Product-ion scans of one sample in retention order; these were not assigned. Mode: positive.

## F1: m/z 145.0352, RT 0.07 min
mz | relative abundance
---: | ---:
84.960 | 11.98
97.008 | 5.92
104.009 | 3.57
118.967 | 2.54
121.966 | 12.21
122.019 | 100.00

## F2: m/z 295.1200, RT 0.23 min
mz | relative abundance
---: | ---:
86.097 | 16.64
104.107 | 100.00
236.992 | 27.78

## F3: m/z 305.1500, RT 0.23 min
mz | relative abundance
---: | ---:
111.041 | 2.59
112.896 | 29.61
114.893 | 18.73
122.925 | 23.88
124.937 | 4.12
142.948 | 14.59
151.951 | 10.86
153.949 | 12.87
158.922 | 5.37
169.986 | 33.40
173.079 | 2.99
179.983 | 4.05
180.904 | 17.04
185.132 | 2.65
185.960 | 100.00
207.972 | 3.20
207.989 | 4.82
218.859 | 3.00
218.905 | 2.64
220.859 | 10.33
231.939 | 27.56
236.832 | 11.84
238.867 | 3.02
245.955 | 2.90
247.912 | 4.20
254.884 | 2.71
286.990 | 4.15
287.908 | 3.66

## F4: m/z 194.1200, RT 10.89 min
mz | relative abundance
---: | ---:
58.066 | 24.04
87.977 | 8.60
135.044 | 68.85
194.117 | 100.00

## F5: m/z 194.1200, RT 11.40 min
mz | relative abundance
---: | ---:
58.066 | 20.94
135.044 | 60.06
160.924 | 4.84
194.117 | 100.00

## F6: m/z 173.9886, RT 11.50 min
mz | relative abundance
---: | ---:
58.916 | 39.84
118.967 | 97.84
132.081 | 100.00

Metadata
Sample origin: Mus musculus
Instrument: Q Exactive
Preparation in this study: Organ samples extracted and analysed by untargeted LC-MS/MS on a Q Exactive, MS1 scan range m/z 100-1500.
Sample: sex: female
Dataset: ABX 3D Mouse Plates 22-28
Repository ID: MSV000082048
